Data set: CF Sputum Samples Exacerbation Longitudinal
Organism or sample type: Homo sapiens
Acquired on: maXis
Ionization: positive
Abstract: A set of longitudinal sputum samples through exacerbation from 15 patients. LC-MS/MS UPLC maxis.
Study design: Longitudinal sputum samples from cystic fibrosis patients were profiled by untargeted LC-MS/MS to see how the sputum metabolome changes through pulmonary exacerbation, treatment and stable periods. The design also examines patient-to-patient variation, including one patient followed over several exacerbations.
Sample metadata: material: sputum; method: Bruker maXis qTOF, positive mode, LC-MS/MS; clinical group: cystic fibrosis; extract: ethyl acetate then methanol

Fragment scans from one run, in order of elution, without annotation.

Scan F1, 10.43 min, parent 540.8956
mz 129.989 intens 0.15
mz 135.005 intens 0.58
mz 197.973 intens 0.14
mz 200.955 intens 1.00
mz 226.956 intens 0.16
mz 265.969 intens 0.14
mz 266.965 intens 0.12
mz 267.965 intens 0.18
mz 270.974 intens 0.15
mz 272.325 intens 0.14
mz 293.136 intens 0.16
mz 322.063 intens 0.22
mz 336.924 intens 0.18
mz 408.892 intens 0.15
mz 475.343 intens 0.11
mz 484.424 intens 0.13
mz 537.601 intens 0.33
mz 538.589 intens 0.38

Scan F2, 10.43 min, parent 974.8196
mz 135.006 intens 0.41
mz 206.014 intens 0.41
mz 226.951 intens 0.77
mz 270.980 intens 0.39
mz 362.935 intens 0.62
mz 430.908 intens 1.00
mz 498.914 intens 0.71
mz 566.889 intens 0.92
mz 570.874 intens 0.37
mz 700.280 intens 0.39
mz 702.870 intens 0.45
mz 756.562 intens 0.68
mz 760.826 intens 0.40
mz 782.568 intens 0.50
mz 805.748 intens 0.46
mz 806.592 intens 0.37
mz 840.547 intens 0.48
mz 840.749 intens 0.41

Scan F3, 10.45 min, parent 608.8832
mz 123.090 intens 0.21
mz 135.005 intens 0.21
mz 159.972 intens 0.19
mz 174.955 intens 0.19
mz 200.955 intens 1.00
mz 201.957 intens 0.40
mz 202.986 intens 0.18
mz 209.082 intens 0.18
mz 226.958 intens 0.37
mz 267.971 intens 0.22
mz 269.015 intens 0.24
mz 270.981 intens 0.17
mz 282.319 intens 0.45
mz 310.329 intens 0.17
mz 336.920 intens 0.32
mz 337.067 intens 0.17
mz 520.586 intens 0.26
mz 541.076 intens 0.20

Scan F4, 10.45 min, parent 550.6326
mz 129.994 intens 0.24
mz 158.967 intens 0.21
mz 208.952 intens 0.19
mz 219.148 intens 0.15
mz 227.953 intens 0.21
mz 268.290 intens 0.18
mz 269.139 intens 0.18
mz 298.926 intens 0.20
mz 308.918 intens 0.15
mz 321.210 intens 0.18
mz 322.864 intens 0.21
mz 366.943 intens 0.17
mz 395.213 intens 0.15
mz 413.270 intens 0.16
mz 432.235 intens 0.20
mz 518.839 intens 0.23
mz 547.484 intens 0.15
mz 550.637 intens 1.00

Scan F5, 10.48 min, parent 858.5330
mz 226.953 intens 0.56
mz 379.007 intens 0.27
mz 385.290 intens 0.29
mz 430.901 intens 0.28
mz 437.177 intens 0.30
mz 446.901 intens 0.32
mz 447.920 intens 0.49
mz 566.908 intens 0.47
mz 623.307 intens 0.32
mz 647.565 intens 0.29
mz 723.532 intens 0.30
mz 782.573 intens 0.44
mz 790.533 intens 1.00
mz 791.542 intens 0.29
mz 792.606 intens 0.30
mz 793.552 intens 0.28
mz 793.594 intens 0.51
mz 802.520 intens 0.34

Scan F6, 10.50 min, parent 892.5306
mz 135.001 intens 0.21
mz 184.087 intens 0.15
mz 197.976 intens 0.15
mz 200.955 intens 0.16
mz 220.036 intens 0.16
mz 226.951 intens 0.22
mz 362.920 intens 0.14
mz 499.271 intens 0.14
mz 756.554 intens 1.00
mz 757.560 intens 0.27
mz 758.570 intens 0.18
mz 782.567 intens 0.19
mz 783.583 intens 0.17
mz 792.600 intens 0.16
mz 822.632 intens 0.14
mz 825.538 intens 0.21
mz 825.574 intens 0.19
mz 832.581 intens 0.17

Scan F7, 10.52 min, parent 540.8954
mz 135.007 intens 0.15
mz 150.128 intens 0.14
mz 158.964 intens 0.30
mz 174.934 intens 0.19
mz 200.952 intens 1.00
mz 226.955 intens 0.63
mz 267.160 intens 0.15
mz 268.948 intens 0.16
mz 270.978 intens 0.22
mz 319.049 intens 0.18
mz 366.922 intens 0.18
mz 407.304 intens 0.16
mz 465.197 intens 0.18
mz 473.241 intens 0.18
mz 506.309 intens 0.16
mz 507.743 intens 0.21
mz 537.531 intens 0.16
mz 538.589 intens 0.17

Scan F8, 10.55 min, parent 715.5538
mz 146.985 intens 0.16
mz 153.051 intens 0.16
mz 184.081 intens 0.16
mz 200.954 intens 0.14
mz 226.950 intens 0.26
mz 242.939 intens 0.17
mz 291.197 intens 0.16
mz 307.953 intens 0.15
mz 357.154 intens 0.14
mz 378.922 intens 0.24
mz 398.898 intens 0.14
mz 403.277 intens 0.15
mz 446.914 intens 0.16
mz 557.847 intens 0.16
mz 647.561 intens 1.00
mz 648.571 intens 0.36
mz 649.580 intens 0.34
mz 713.679 intens 0.14

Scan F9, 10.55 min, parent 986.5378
mz 158.966 intens 0.55
mz 200.956 intens 0.28
mz 226.955 intens 1.00
mz 253.096 intens 0.28
mz 265.971 intens 0.39
mz 268.969 intens 0.30
mz 362.924 intens 0.31
mz 367.187 intens 0.29
mz 450.332 intens 0.28
mz 469.374 intens 0.39
mz 498.902 intens 0.30
mz 759.926 intens 0.33
mz 782.578 intens 0.94
mz 783.573 intens 0.52
mz 784.569 intens 0.28
mz 819.813 intens 0.32
mz 850.551 intens 0.45
mz 856.105 intens 0.34

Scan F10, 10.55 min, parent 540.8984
mz 129.989 intens 0.16
mz 135.007 intens 0.26
mz 135.043 intens 0.15
mz 197.984 intens 0.21
mz 200.955 intens 1.00
mz 201.958 intens 0.16
mz 202.958 intens 0.15
mz 223.096 intens 0.19
mz 226.950 intens 0.16
mz 227.950 intens 0.13
mz 235.163 intens 0.15
mz 266.978 intens 0.13
mz 268.943 intens 0.13
mz 268.973 intens 0.17
mz 270.975 intens 0.17
mz 336.931 intens 0.31
mz 521.317 intens 0.13
mz 539.208 intens 0.19

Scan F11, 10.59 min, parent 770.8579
mz 120.966 intens 0.12
mz 158.966 intens 0.22
mz 164.012 intens 0.35
mz 165.009 intens 0.15
mz 184.076 intens 0.83
mz 200.955 intens 0.12
mz 226.953 intens 1.00
mz 247.019 intens 0.14
mz 294.944 intens 0.33
mz 362.931 intens 0.72
mz 430.921 intens 0.53
mz 431.929 intens 0.15
mz 498.898 intens 0.17
mz 499.832 intens 0.16
mz 517.928 intens 0.13
mz 725.492 intens 0.19
mz 726.535 intens 0.13
mz 767.613 intens 0.13

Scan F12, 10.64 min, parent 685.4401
mz 125.038 intens 0.28
mz 135.004 intens 0.20
mz 158.962 intens 0.23
mz 226.957 intens 0.19
mz 235.133 intens 0.29
mz 255.120 intens 0.24
mz 267.118 intens 0.22
mz 276.942 intens 0.24
mz 280.991 intens 0.27
mz 282.253 intens 0.23
mz 292.179 intens 0.26
mz 311.930 intens 0.23
mz 343.252 intens 0.20
mz 367.221 intens 0.19
mz 381.207 intens 0.19
mz 555.475 intens 0.20
mz 630.552 intens 0.21
mz 685.438 intens 1.00

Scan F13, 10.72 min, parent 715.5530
mz 133.995 intens 0.10
mz 158.962 intens 0.13
mz 226.956 intens 0.23
mz 239.962 intens 0.16
mz 241.103 intens 0.08
mz 242.933 intens 0.09
mz 265.964 intens 0.09
mz 329.245 intens 0.12
mz 378.928 intens 0.09
mz 380.861 intens 0.10
mz 380.962 intens 0.09
mz 425.189 intens 0.11
mz 556.893 intens 0.09
mz 647.486 intens 0.10
mz 647.570 intens 1.00
mz 648.570 intens 0.37
mz 649.567 intens 0.22
mz 650.572 intens 0.14

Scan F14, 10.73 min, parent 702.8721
mz 107.089 intens 0.14
mz 158.972 intens 0.15
mz 184.074 intens 0.37
mz 191.023 intens 0.12
mz 200.955 intens 0.12
mz 226.955 intens 1.00
mz 227.960 intens 0.19
mz 294.945 intens 0.13
mz 339.295 intens 0.29
mz 340.298 intens 0.22
mz 341.286 intens 0.11
mz 362.930 intens 0.25
mz 363.937 intens 0.13
mz 391.920 intens 0.11
mz 430.921 intens 0.19
mz 498.924 intens 0.14
mz 637.483 intens 0.37
mz 640.859 intens 0.13

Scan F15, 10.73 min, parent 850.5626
mz 158.965 intens 0.29
mz 200.955 intens 0.12
mz 226.954 intens 0.77
mz 317.175 intens 0.12
mz 329.030 intens 0.14
mz 336.939 intens 0.10
mz 404.915 intens 0.16
mz 446.883 intens 0.11
mz 447.924 intens 0.10
mz 507.855 intens 0.11
mz 599.549 intens 0.12
mz 647.556 intens 0.11
mz 723.510 intens 0.23
mz 782.574 intens 1.00
mz 783.574 intens 0.26
mz 784.608 intens 0.12
mz 791.519 intens 0.11
mz 847.439 intens 0.13

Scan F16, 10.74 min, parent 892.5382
mz 115.075 intens 0.17
mz 129.991 intens 0.29
mz 197.979 intens 0.18
mz 226.953 intens 0.28
mz 266.982 intens 0.17
mz 336.933 intens 0.35
mz 362.924 intens 0.17
mz 447.911 intens 0.20
mz 624.848 intens 0.19
mz 647.567 intens 0.28
mz 697.485 intens 0.20
mz 728.299 intens 0.17
mz 754.526 intens 0.17
mz 756.568 intens 1.00
mz 757.572 intens 0.47
mz 758.561 intens 0.18
mz 822.510 intens 0.17
mz 824.624 intens 0.17

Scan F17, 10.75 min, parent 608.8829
mz 129.987 intens 0.22
mz 135.002 intens 0.68
mz 179.184 intens 0.22
mz 200.954 intens 1.00
mz 201.215 intens 0.22
mz 226.954 intens 0.21
mz 265.966 intens 0.26
mz 269.946 intens 0.21
mz 270.985 intens 0.45
mz 272.916 intens 0.20
mz 282.319 intens 0.37
mz 283.325 intens 0.22
mz 342.275 intens 0.22
mz 352.393 intens 0.20
mz 398.885 intens 0.21
mz 452.921 intens 0.20
mz 520.617 intens 0.25
mz 577.381 intens 0.33

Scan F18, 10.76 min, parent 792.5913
mz 146.984 intens 0.39
mz 184.077 intens 0.72
mz 185.990 intens 0.31
mz 191.007 intens 0.33
mz 200.953 intens 0.30
mz 217.079 intens 0.30
mz 270.983 intens 0.27
mz 367.225 intens 0.32
mz 409.166 intens 0.29
mz 472.903 intens 0.33
mz 488.884 intens 0.36
mz 569.398 intens 0.30
mz 733.520 intens 0.48
mz 734.523 intens 0.34
mz 735.525 intens 0.76
mz 738.518 intens 0.30
mz 790.537 intens 0.34
mz 792.596 intens 1.00

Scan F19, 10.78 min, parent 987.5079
mz 66.899 intens 0.14
mz 158.964 intens 0.18
mz 226.953 intens 1.00
mz 227.956 intens 0.10
mz 294.944 intens 0.11
mz 309.993 intens 0.11
mz 351.184 intens 0.12
mz 362.931 intens 0.21
mz 446.907 intens 0.13
mz 469.189 intens 0.14
mz 508.932 intens 0.14
mz 582.884 intens 0.12
mz 608.878 intens 0.11
mz 647.549 intens 0.18
mz 751.751 intens 0.11
mz 782.579 intens 0.31
mz 783.589 intens 0.18
mz 850.539 intens 0.11

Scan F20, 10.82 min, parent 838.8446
mz 158.965 intens 0.13
mz 209.079 intens 0.12
mz 217.109 intens 0.16
mz 226.952 intens 0.89
mz 294.939 intens 0.26
mz 354.908 intens 0.14
mz 362.931 intens 0.78
mz 363.026 intens 0.14
mz 420.899 intens 0.16
mz 430.918 intens 1.00
mz 431.926 intens 0.35
mz 498.906 intens 0.21
mz 550.855 intens 0.12
mz 552.145 intens 0.14
mz 566.893 intens 0.24
mz 647.592 intens 0.14
mz 648.572 intens 0.17
mz 749.521 intens 0.14

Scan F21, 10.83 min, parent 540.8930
mz 123.041 intens 0.18
mz 129.991 intens 0.18
mz 135.004 intens 0.46
mz 146.987 intens 0.21
mz 158.964 intens 0.24
mz 181.083 intens 0.17
mz 200.956 intens 1.00
mz 226.952 intens 0.32
mz 230.939 intens 0.14
mz 231.921 intens 0.16
mz 245.882 intens 0.13
mz 271.091 intens 0.14
mz 283.331 intens 0.14
mz 340.029 intens 0.14
mz 343.311 intens 0.14
mz 369.157 intens 0.14
mz 425.259 intens 0.18
mz 500.366 intens 0.18

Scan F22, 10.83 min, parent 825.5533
mz 150.130 intens 0.19
mz 164.145 intens 0.22
mz 184.074 intens 0.19
mz 226.957 intens 0.40
mz 265.965 intens 0.22
mz 294.936 intens 0.29
mz 352.905 intens 0.22
mz 362.934 intens 0.37
mz 435.215 intens 0.20
mz 488.871 intens 0.20
mz 525.903 intens 0.19
mz 624.848 intens 0.45
mz 647.561 intens 0.24
mz 722.772 intens 0.30
mz 756.555 intens 1.00
mz 757.560 intens 0.37
mz 759.538 intens 0.20
mz 823.704 intens 0.20

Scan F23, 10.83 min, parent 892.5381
mz 226.954 intens 0.59
mz 265.961 intens 0.36
mz 336.939 intens 0.25
mz 431.239 intens 0.26
mz 612.857 intens 0.27
mz 647.565 intens 0.25
mz 648.382 intens 0.32
mz 709.870 intens 0.26
mz 714.806 intens 0.25
mz 754.892 intens 0.27
mz 756.557 intens 1.00
mz 757.567 intens 0.63
mz 783.593 intens 0.36
mz 802.835 intens 0.24
mz 828.663 intens 0.28
mz 842.793 intens 0.25
mz 851.610 intens 0.27
mz 890.556 intens 0.25

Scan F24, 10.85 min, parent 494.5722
mz 135.010 intens 0.06
mz 158.969 intens 0.06
mz 202.997 intens 0.06
mz 218.922 intens 0.05
mz 221.153 intens 0.04
mz 222.909 intens 0.06
mz 226.956 intens 0.04
mz 242.288 intens 0.07
mz 289.024 intens 0.06
mz 289.914 intens 0.05
mz 314.875 intens 0.06
mz 357.154 intens 0.07
mz 358.185 intens 0.08
mz 381.327 intens 0.07
mz 426.265 intens 0.05
mz 462.261 intens 0.07
mz 485.213 intens 0.04
mz 494.571 intens 1.00

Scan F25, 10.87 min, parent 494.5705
mz 97.102 intens 0.04
mz 156.139 intens 0.05
mz 158.969 intens 0.04
mz 186.066 intens 0.05
mz 226.953 intens 0.03
mz 235.130 intens 0.04
mz 242.920 intens 0.08
mz 268.150 intens 0.06
mz 270.312 intens 0.04
mz 289.068 intens 0.03
mz 337.129 intens 0.04
mz 340.903 intens 0.03
mz 355.156 intens 0.06
mz 390.275 intens 0.04
mz 420.866 intens 0.04
mz 445.224 intens 0.04
mz 492.553 intens 0.05
mz 494.572 intens 1.00

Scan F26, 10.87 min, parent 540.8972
mz 129.990 intens 0.23
mz 130.989 intens 0.17
mz 135.004 intens 0.68
mz 137.013 intens 0.16
mz 150.130 intens 0.17
mz 158.971 intens 0.18
mz 200.955 intens 1.00
mz 223.099 intens 0.19
mz 226.947 intens 0.20
mz 254.285 intens 0.19
mz 265.963 intens 0.20
mz 266.972 intens 0.20
mz 283.319 intens 0.21
mz 382.872 intens 0.18
mz 387.226 intens 0.21
mz 401.936 intens 0.22
mz 449.252 intens 0.16
mz 538.344 intens 0.20

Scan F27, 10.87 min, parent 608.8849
mz 200.955 intens 0.56
mz 202.992 intens 0.16
mz 215.055 intens 0.16
mz 226.957 intens 0.47
mz 265.966 intens 0.34
mz 269.972 intens 0.14
mz 270.979 intens 0.48
mz 271.039 intens 0.15
mz 335.228 intens 0.17
mz 336.933 intens 1.00
mz 355.283 intens 0.13
mz 362.934 intens 0.13
mz 404.919 intens 0.40
mz 406.947 intens 0.16
mz 434.908 intens 0.14
mz 476.880 intens 0.13
mz 478.337 intens 0.14
mz 577.371 intens 0.15

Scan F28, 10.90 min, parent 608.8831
mz 129.987 intens 0.40
mz 135.001 intens 0.21
mz 140.957 intens 0.23
mz 146.982 intens 0.22
mz 151.146 intens 0.24
mz 197.977 intens 0.20
mz 200.954 intens 1.00
mz 201.014 intens 0.25
mz 207.098 intens 0.25
mz 226.953 intens 0.22
mz 265.154 intens 0.20
mz 270.980 intens 0.31
mz 283.317 intens 0.38
mz 336.927 intens 0.30
mz 423.193 intens 0.23
mz 482.551 intens 0.25
mz 576.396 intens 0.23
mz 606.430 intens 0.28

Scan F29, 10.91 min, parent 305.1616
mz 91.056 intens 0.08
mz 118.079 intens 0.36
mz 212.241 intens 0.40
mz 277.174 intens 0.26
mz 305.164 intens 1.00

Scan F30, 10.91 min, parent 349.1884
mz 106.953 intens 0.25
mz 221.109 intens 0.17
mz 241.063 intens 0.17
mz 292.182 intens 0.29
mz 293.153 intens 0.12
mz 304.238 intens 0.14
mz 305.169 intens 0.19
mz 349.192 intens 1.00

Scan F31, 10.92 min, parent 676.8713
mz 135.003 intens 0.52
mz 135.018 intens 0.22
mz 150.125 intens 0.24
mz 153.058 intens 0.21
mz 158.959 intens 0.27
mz 200.955 intens 1.00
mz 226.952 intens 0.35
mz 265.965 intens 0.42
mz 270.976 intens 0.48
mz 293.143 intens 0.26
mz 336.926 intens 0.61
mz 338.929 intens 0.20
mz 404.934 intens 0.25
mz 411.068 intens 0.23
mz 430.916 intens 0.24
mz 472.895 intens 0.21
mz 607.401 intens 0.22
mz 614.450 intens 0.22

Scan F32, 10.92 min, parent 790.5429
mz 158.967 intens 0.40
mz 167.982 intens 0.33
mz 184.075 intens 0.76
mz 226.959 intens 0.52
mz 270.980 intens 0.31
mz 336.935 intens 0.37
mz 362.928 intens 0.48
mz 446.900 intens 0.30
mz 451.131 intens 0.31
mz 516.941 intens 0.33
mz 588.543 intens 0.38
mz 603.535 intens 0.42
mz 669.779 intens 0.35
mz 733.517 intens 0.57
mz 734.523 intens 0.33
mz 756.569 intens 0.32
mz 782.563 intens 0.50
mz 790.543 intens 1.00

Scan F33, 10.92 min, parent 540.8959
mz 129.993 intens 0.19
mz 135.007 intens 0.21
mz 146.984 intens 0.22
mz 150.123 intens 0.25
mz 175.957 intens 0.17
mz 197.976 intens 0.22
mz 200.951 intens 1.00
mz 201.949 intens 0.26
mz 202.990 intens 0.27
mz 226.954 intens 0.58
mz 230.931 intens 0.24
mz 270.980 intens 0.35
mz 310.946 intens 0.20
mz 331.348 intens 0.18
mz 420.858 intens 0.18
mz 454.315 intens 0.18
mz 538.385 intens 0.24
mz 538.597 intens 0.18

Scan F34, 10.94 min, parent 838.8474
mz 158.970 intens 0.26
mz 226.952 intens 0.96
mz 294.943 intens 0.41
mz 362.931 intens 0.70
mz 430.915 intens 1.00
mz 498.905 intens 0.85
mz 499.905 intens 0.24
mz 566.888 intens 0.35
mz 636.819 intens 0.24
mz 697.460 intens 0.28
mz 756.547 intens 0.25
mz 757.565 intens 0.29
mz 766.568 intens 0.25
mz 772.548 intens 0.36
mz 778.560 intens 0.23
mz 783.551 intens 0.29
mz 783.592 intens 0.22
mz 836.686 intens 0.26

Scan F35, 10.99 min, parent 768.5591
mz 164.011 intens 0.55
mz 184.074 intens 0.35
mz 195.005 intens 0.12
mz 226.953 intens 1.00
mz 270.983 intens 0.16
mz 294.944 intens 0.15
mz 362.931 intens 0.84
mz 408.892 intens 0.11
mz 430.927 intens 0.41
mz 627.539 intens 0.20
mz 628.552 intens 0.13
mz 707.513 intens 0.25
mz 708.506 intens 0.11
mz 723.534 intens 0.10
mz 725.521 intens 0.13
mz 766.548 intens 0.10
mz 766.587 intens 0.13
mz 768.556 intens 0.40

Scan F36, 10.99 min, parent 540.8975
mz 121.102 intens 0.08
mz 132.990 intens 0.07
mz 135.002 intens 0.11
mz 135.114 intens 0.07
mz 191.927 intens 0.07
mz 197.974 intens 0.11
mz 200.953 intens 0.24
mz 200.986 intens 0.08
mz 201.014 intens 0.07
mz 201.955 intens 0.11
mz 226.957 intens 0.13
mz 252.272 intens 0.23
mz 253.274 intens 0.12
mz 264.272 intens 1.00
mz 265.219 intens 0.07
mz 265.277 intens 0.26
mz 282.281 intens 0.59
mz 283.287 intens 0.09

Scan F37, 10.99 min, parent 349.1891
mz 170.153 intens 0.16
mz 205.090 intens 0.16
mz 291.163 intens 0.08
mz 318.204 intens 0.15
mz 349.190 intens 1.00

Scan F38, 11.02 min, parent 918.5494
mz 158.967 intens 0.27
mz 216.921 intens 0.14
mz 226.955 intens 0.83
mz 242.920 intens 0.13
mz 243.945 intens 0.14
mz 378.918 intens 0.17
mz 494.567 intens 0.45
mz 495.584 intens 0.13
mz 580.901 intens 0.13
mz 582.893 intens 0.13
mz 599.510 intens 0.21
mz 634.827 intens 0.14
mz 651.889 intens 0.14
mz 766.325 intens 0.13
mz 781.550 intens 0.14
mz 782.575 intens 1.00
mz 783.588 intens 0.55
mz 784.599 intens 0.15

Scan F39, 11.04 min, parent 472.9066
mz 123.035 intens 0.29
mz 129.990 intens 0.38
mz 130.994 intens 0.41
mz 132.986 intens 0.28
mz 135.005 intens 1.00
mz 144.991 intens 0.19
mz 158.966 intens 0.30
mz 173.112 intens 0.45
mz 200.951 intens 0.57
mz 215.093 intens 0.32
mz 240.920 intens 0.31
mz 243.954 intens 0.28
mz 255.076 intens 0.27
mz 265.971 intens 0.28
mz 339.157 intens 0.28
mz 456.252 intens 0.37
mz 470.470 intens 0.27
mz 471.330 intens 0.50

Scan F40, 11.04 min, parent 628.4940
mz 158.967 intens 0.33
mz 200.955 intens 0.26
mz 216.930 intens 0.41
mz 226.958 intens 0.56
mz 227.073 intens 0.31
mz 228.957 intens 0.30
mz 267.128 intens 0.30
mz 310.936 intens 0.25
mz 328.157 intens 0.25
mz 336.937 intens 0.39
mz 357.147 intens 0.29
mz 465.248 intens 0.28
mz 488.898 intens 0.32
mz 560.502 intens 1.00
mz 561.512 intens 0.63
mz 562.513 intens 0.30
mz 562.540 intens 0.33
mz 577.567 intens 0.34

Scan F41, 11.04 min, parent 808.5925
mz 146.979 intens 0.28
mz 150.127 intens 0.27
mz 184.075 intens 1.00
mz 226.953 intens 0.33
mz 229.205 intens 0.21
mz 265.978 intens 0.25
mz 334.922 intens 0.22
mz 336.921 intens 0.21
mz 362.935 intens 0.30
mz 378.933 intens 0.22
mz 401.947 intens 0.34
mz 404.924 intens 0.29
mz 418.901 intens 0.21
mz 430.924 intens 0.40
mz 567.918 intens 0.27
mz 624.530 intens 0.27
mz 625.536 intens 0.28
mz 749.518 intens 0.52

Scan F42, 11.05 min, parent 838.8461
mz 158.967 intens 0.16
mz 200.949 intens 0.11
mz 226.955 intens 1.00
mz 243.945 intens 0.12
mz 245.115 intens 0.13
mz 294.940 intens 0.29
mz 362.931 intens 0.49
mz 413.290 intens 0.14
mz 430.920 intens 0.85
mz 431.919 intens 0.11
mz 498.907 intens 0.23
mz 532.835 intens 0.12
mz 547.879 intens 0.12
mz 548.810 intens 0.11
mz 563.317 intens 0.11
mz 566.896 intens 0.15
mz 644.804 intens 0.11
mz 756.543 intens 0.16

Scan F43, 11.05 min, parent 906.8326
mz 129.990 intens 0.23
mz 158.967 intens 0.22
mz 226.954 intens 1.00
mz 294.943 intens 0.23
mz 362.929 intens 0.38
mz 381.300 intens 0.18
mz 401.932 intens 0.18
mz 430.913 intens 0.93
mz 482.813 intens 0.22
mz 498.901 intens 0.43
mz 566.898 intens 0.32
mz 567.904 intens 0.19
mz 634.871 intens 0.18
mz 665.788 intens 0.19
mz 680.473 intens 0.17
mz 687.442 intens 0.18
mz 756.532 intens 0.21
mz 790.578 intens 0.17

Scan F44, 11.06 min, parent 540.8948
mz 129.990 intens 0.19
mz 135.005 intens 0.57
mz 135.027 intens 0.12
mz 150.128 intens 0.13
mz 158.975 intens 0.14
mz 200.956 intens 1.00
mz 222.980 intens 0.14
mz 226.947 intens 0.24
mz 254.250 intens 0.14
mz 254.279 intens 0.17
mz 255.289 intens 0.14
mz 264.273 intens 0.60
mz 265.272 intens 0.15
mz 276.945 intens 0.18
mz 279.172 intens 0.15
mz 282.337 intens 0.16
mz 336.921 intens 0.13
mz 523.778 intens 0.14

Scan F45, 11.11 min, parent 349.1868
mz 142.951 intens 0.05
mz 163.073 intens 0.18
mz 213.011 intens 0.21
mz 226.049 intens 0.27
mz 301.222 intens 0.20
mz 308.184 intens 0.18
mz 347.234 intens 0.17
mz 349.190 intens 1.00

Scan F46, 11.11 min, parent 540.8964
mz 135.006 intens 0.20
mz 144.996 intens 0.17
mz 174.939 intens 0.18
mz 200.956 intens 1.00
mz 202.952 intens 0.17
mz 226.956 intens 0.17
mz 227.962 intens 0.18
mz 254.279 intens 0.20
mz 265.957 intens 0.24
mz 266.960 intens 0.17
mz 270.979 intens 0.42
mz 336.932 intens 0.59
mz 339.105 intens 0.15
mz 341.028 intens 0.16
mz 378.999 intens 0.16
mz 404.912 intens 0.18
mz 476.884 intens 0.15
mz 539.332 intens 0.25

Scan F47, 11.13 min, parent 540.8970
mz 129.994 intens 0.25
mz 135.002 intens 0.49
mz 158.965 intens 0.27
mz 189.053 intens 0.33
mz 197.979 intens 0.48
mz 200.952 intens 1.00
mz 226.955 intens 0.52
mz 228.950 intens 0.25
mz 264.276 intens 0.21
mz 265.963 intens 0.28
mz 266.280 intens 0.32
mz 266.965 intens 0.31
mz 270.987 intens 0.31
mz 318.914 intens 0.30
mz 474.280 intens 0.23
mz 485.428 intens 0.21
mz 499.276 intens 0.20
mz 538.583 intens 0.25

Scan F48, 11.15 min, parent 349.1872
mz 145.956 intens 0.30
mz 164.934 intens 0.20
mz 216.048 intens 0.18
mz 238.004 intens 0.31
mz 306.154 intens 0.10
mz 332.145 intens 0.29
mz 335.173 intens 0.35
mz 349.186 intens 1.00

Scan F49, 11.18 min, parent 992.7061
mz 104.107 intens 0.35
mz 226.955 intens 0.60
mz 226.980 intens 0.41
mz 567.017 intens 0.38
mz 582.887 intens 0.36
mz 583.886 intens 0.46
mz 613.813 intens 0.40
mz 651.874 intens 0.36
mz 651.909 intens 0.47
mz 651.945 intens 0.34
mz 718.850 intens 0.36
mz 718.914 intens 0.37
mz 783.577 intens 0.46
mz 790.552 intens 0.40
mz 792.607 intens 0.34
mz 927.508 intens 0.46
mz 961.541 intens 0.38
mz 992.718 intens 1.00

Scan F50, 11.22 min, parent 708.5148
mz 203.000 intens 0.10
mz 226.950 intens 0.30
mz 243.945 intens 0.10
mz 311.326 intens 0.11
mz 311.937 intens 0.11
mz 436.882 intens 0.11
mz 496.274 intens 0.14
mz 497.396 intens 0.10
mz 551.333 intens 0.60
mz 552.340 intens 0.19
mz 607.396 intens 1.00
mz 608.396 intens 0.47
mz 609.412 intens 0.16
mz 639.506 intens 0.99
mz 640.501 intens 0.55
mz 642.537 intens 0.13
mz 663.461 intens 0.56
mz 664.474 intens 0.31

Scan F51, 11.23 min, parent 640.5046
mz 158.959 intens 0.43
mz 174.958 intens 0.21
mz 200.964 intens 0.22
mz 204.062 intens 0.22
mz 216.921 intens 0.32
mz 226.953 intens 0.34
mz 242.920 intens 0.22
mz 245.224 intens 0.20
mz 251.128 intens 0.24
mz 312.883 intens 0.24
mz 320.227 intens 0.23
mz 333.223 intens 0.23
mz 359.261 intens 0.86
mz 398.889 intens 0.25
mz 478.833 intens 0.19
mz 482.542 intens 0.22
mz 638.553 intens 0.20
mz 640.501 intens 1.00

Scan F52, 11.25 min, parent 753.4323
mz 146.988 intens 0.09
mz 164.011 intens 0.07
mz 226.955 intens 0.21
mz 281.942 intens 0.07
mz 327.206 intens 0.07
mz 362.941 intens 0.11
mz 434.901 intens 0.11
mz 556.851 intens 0.08
mz 573.488 intens 0.23
mz 574.506 intens 0.07
mz 685.444 intens 1.00
mz 686.444 intens 0.66
mz 686.599 intens 0.08
mz 687.327 intens 0.07
mz 687.447 intens 0.22
mz 697.484 intens 0.48
mz 711.386 intens 0.07
mz 751.544 intens 0.07

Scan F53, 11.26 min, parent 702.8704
mz 129.994 intens 0.06
mz 135.080 intens 0.06
mz 158.964 intens 0.13
mz 175.137 intens 0.07
mz 184.072 intens 0.11
mz 226.955 intens 1.00
mz 227.959 intens 0.06
mz 294.947 intens 0.12
mz 326.896 intens 0.06
mz 337.272 intens 0.05
mz 339.293 intens 0.07
mz 362.386 intens 0.05
mz 362.932 intens 0.27
mz 430.918 intens 0.09
mz 431.941 intens 0.07
mz 634.877 intens 0.05
mz 639.519 intens 0.05
mz 643.466 intens 0.06

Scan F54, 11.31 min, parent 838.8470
mz 135.004 intens 0.14
mz 158.965 intens 0.37
mz 173.082 intens 0.42
mz 175.124 intens 0.15
mz 226.956 intens 0.95
mz 294.945 intens 0.45
mz 362.931 intens 1.00
mz 363.933 intens 0.19
mz 430.920 intens 0.70
mz 431.920 intens 0.23
mz 432.931 intens 0.16
mz 498.899 intens 0.21
mz 499.926 intens 0.17
mz 519.896 intens 0.14
mz 709.500 intens 0.24
mz 757.551 intens 0.14
mz 773.659 intens 0.15
mz 836.700 intens 0.15

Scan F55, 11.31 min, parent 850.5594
mz 158.967 intens 0.16
mz 184.071 intens 0.12
mz 187.116 intens 0.15
mz 189.141 intens 0.22
mz 190.161 intens 0.13
mz 270.981 intens 0.12
mz 294.941 intens 0.20
mz 311.931 intens 0.12
mz 362.938 intens 0.16
mz 364.917 intens 0.12
mz 430.999 intens 0.15
mz 723.489 intens 0.15
mz 782.580 intens 1.00
mz 782.892 intens 0.14
mz 783.580 intens 0.50
mz 784.585 intens 0.21
mz 785.567 intens 0.14
mz 790.545 intens 0.14

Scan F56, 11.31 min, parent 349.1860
mz 129.994 intens 0.22
mz 242.170 intens 0.22
mz 253.150 intens 0.16
mz 275.160 intens 0.17
mz 331.167 intens 0.11
mz 349.185 intens 1.00

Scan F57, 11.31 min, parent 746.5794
mz 126.024 intens 0.18
mz 158.963 intens 0.18
mz 162.015 intens 0.21
mz 184.074 intens 0.99
mz 200.955 intens 0.63
mz 212.149 intens 0.22
mz 226.953 intens 0.22
mz 270.978 intens 0.20
mz 336.930 intens 0.69
mz 341.109 intens 0.18
mz 398.871 intens 0.18
mz 404.922 intens 0.45
mz 430.906 intens 0.30
mz 472.909 intens 0.18
mz 605.557 intens 1.00
mz 606.567 intens 0.43
mz 607.571 intens 0.35
mz 709.400 intens 0.19

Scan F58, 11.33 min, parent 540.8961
mz 129.988 intens 0.23
mz 135.003 intens 0.60
mz 136.116 intens 0.15
mz 158.967 intens 0.18
mz 186.996 intens 0.12
mz 197.974 intens 0.25
mz 200.955 intens 1.00
mz 202.960 intens 0.11
mz 268.959 intens 0.21
mz 269.139 intens 0.11
mz 270.981 intens 0.18
mz 284.325 intens 0.13
mz 334.980 intens 0.12
mz 437.864 intens 0.16
mz 466.541 intens 0.14
mz 492.539 intens 0.18
mz 538.298 intens 0.18
mz 538.358 intens 0.15

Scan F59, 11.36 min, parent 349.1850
mz 107.968 intens 0.11
mz 128.956 intens 0.13
mz 150.133 intens 0.13
mz 242.917 intens 0.18
mz 256.269 intens 0.14
mz 263.908 intens 0.12
mz 311.389 intens 0.02
mz 349.188 intens 1.00

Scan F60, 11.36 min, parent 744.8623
mz 104.109 intens 0.17
mz 184.075 intens 0.25
mz 200.955 intens 0.34
mz 226.953 intens 0.25
mz 265.965 intens 0.20
mz 270.977 intens 0.28
mz 333.943 intens 0.18
mz 336.932 intens 1.00
mz 362.937 intens 0.19
mz 404.922 intens 0.39
mz 406.961 intens 0.19
mz 430.924 intens 0.37
mz 472.902 intens 0.79
mz 474.944 intens 0.33
mz 478.263 intens 0.19
mz 540.892 intens 0.27
mz 605.555 intens 0.83
mz 606.568 intens 0.25
